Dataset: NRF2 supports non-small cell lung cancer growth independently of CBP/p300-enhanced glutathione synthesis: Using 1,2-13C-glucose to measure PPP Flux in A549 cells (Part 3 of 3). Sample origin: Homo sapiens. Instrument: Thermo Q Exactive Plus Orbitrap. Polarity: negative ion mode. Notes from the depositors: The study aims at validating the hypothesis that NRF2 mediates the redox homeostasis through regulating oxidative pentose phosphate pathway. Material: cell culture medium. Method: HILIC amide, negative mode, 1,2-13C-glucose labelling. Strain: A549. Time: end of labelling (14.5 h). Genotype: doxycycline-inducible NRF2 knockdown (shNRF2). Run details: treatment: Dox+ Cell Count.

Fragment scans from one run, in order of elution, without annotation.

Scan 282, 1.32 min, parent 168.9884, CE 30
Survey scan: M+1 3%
125.096 | 8; 168.988 | 999

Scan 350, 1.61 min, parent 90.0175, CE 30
61.019 | 45; 72.016 | 36; 90.018 | 999

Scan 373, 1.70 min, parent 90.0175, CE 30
57.460 | 15; 61.019 | 57; 72.016 | 46; 90.018 | 999

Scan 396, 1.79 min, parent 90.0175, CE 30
60.016 | 197; 72.016 | 316; 90.017 | 999

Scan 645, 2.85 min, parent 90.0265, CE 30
64.034 | 32; 64.631 | 30; 84.652 | 31; 86.820 | 32; 90.027 | 999

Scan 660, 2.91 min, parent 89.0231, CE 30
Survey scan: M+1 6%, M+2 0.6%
71.013 | 30; 87.007 | 29; 89.023 | 999

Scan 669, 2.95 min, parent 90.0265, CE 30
64.503 | 24; 67.206 | 21; 72.016 | 35; 77.552 | 20; 79.546 | 22; 90.026 | 999

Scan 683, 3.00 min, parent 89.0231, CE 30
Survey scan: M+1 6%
71.013 | 28; 87.008 | 20; 89.023 | 999

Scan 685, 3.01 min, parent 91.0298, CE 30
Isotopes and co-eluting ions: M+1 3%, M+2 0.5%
50.002 | 28; 64.018 | 6; 73.019 | 24; 89.014 | 19; 91.030 | 999

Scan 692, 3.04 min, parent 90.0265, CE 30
72.016 | 46; 88.011 | 35; 90.027 | 999

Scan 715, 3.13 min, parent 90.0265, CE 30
52.013 | 45; 72.016 | 57; 90.027 | 999

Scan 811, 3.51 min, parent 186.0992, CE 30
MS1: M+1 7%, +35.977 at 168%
59.013 | 97; 60.019 | 513; 61.025 | 999; 71.012 | 47; 72.019 | 172; 73.025 | 318; 74.031 | 108; 90.029 | 60; 91.036 | 152; 92.042 | 147; 93.048 | 111; 104.042 | 64; 105.048 | 119; 117.048 | 99; 124.065 | 200; 124.075 | 82; 125.096 | 68; 168.066 | 60

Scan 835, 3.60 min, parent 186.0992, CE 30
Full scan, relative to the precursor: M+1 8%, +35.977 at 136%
59.012 | 89; 60.019 | 430; 61.025 | 999; 72.019 | 310; 73.025 | 419; 74.031 | 86; 74.998 | 63; 92.042 | 122; 95.983 | 95; 117.048 | 118; 124.065 | 155; 124.075 | 88

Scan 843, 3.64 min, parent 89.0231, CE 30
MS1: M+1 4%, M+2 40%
53.739 | 21; 59.013 | 78; 71.012 | 39; 89.023 | 999

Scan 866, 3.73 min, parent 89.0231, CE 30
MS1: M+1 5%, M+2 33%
59.013 | 87; 66.895 | 26; 71.013 | 38; 89.023 | 999

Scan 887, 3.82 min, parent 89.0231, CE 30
54.017 | 30; 59.013 | 94; 63.053 | 30; 78.869 | 37; 89.023 | 999

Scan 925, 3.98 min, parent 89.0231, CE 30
59.013 | 67; 71.013 | 66; 84.184 | 32; 89.023 | 999

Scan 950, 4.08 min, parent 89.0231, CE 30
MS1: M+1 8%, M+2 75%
59.013 | 119; 60.209 | 44; 66.306 | 46; 68.802 | 46; 72.450 | 42; 74.623 | 52; 89.023 | 999

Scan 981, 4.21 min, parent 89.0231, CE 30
53.615 | 41; 56.804 | 42; 59.013 | 84; 73.383 | 50; 89.023 | 999

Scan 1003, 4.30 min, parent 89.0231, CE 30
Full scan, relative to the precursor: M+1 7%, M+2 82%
55.929 | 41; 59.013 | 86; 60.992 | 322; 89.023 | 999

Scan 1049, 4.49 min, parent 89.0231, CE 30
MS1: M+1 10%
59.013 | 162; 60.992 | 301; 89.023 | 999

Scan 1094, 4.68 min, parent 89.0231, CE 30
59.013 | 160; 60.992 | 242; 67.950 | 66; 89.023 | 999

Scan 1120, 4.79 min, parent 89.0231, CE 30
59.013 | 132; 60.992 | 144; 89.023 | 999

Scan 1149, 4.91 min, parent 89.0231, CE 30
59.012 | 142; 60.992 | 161; 84.965 | 56; 89.023 | 999

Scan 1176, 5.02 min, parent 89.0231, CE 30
59.013 | 92; 60.992 | 108; 68.936 | 58; 75.001 | 58; 89.023 | 999

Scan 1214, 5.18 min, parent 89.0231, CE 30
50.297 | 75; 55.533 | 68; 57.442 | 68; 57.816 | 74; 59.013 | 115; 89.023 | 999

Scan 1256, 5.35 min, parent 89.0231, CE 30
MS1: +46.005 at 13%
59.013 | 81; 60.992 | 88; 87.099 | 70; 89.023 | 999

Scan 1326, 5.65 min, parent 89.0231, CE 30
50.693 | 74; 58.226 | 73; 59.013 | 165; 61.273 | 105; 69.105 | 94; 77.938 | 74; 79.223 | 75; 81.829 | 79; 89.023 | 999

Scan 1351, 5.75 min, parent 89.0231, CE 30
51.936 | 79; 59.013 | 252; 60.992 | 79; 63.985 | 73; 67.045 | 75; 89.023 | 999

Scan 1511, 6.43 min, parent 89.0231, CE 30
56.619 | 94; 59.013 | 142; 60.992 | 127; 89.023 | 999
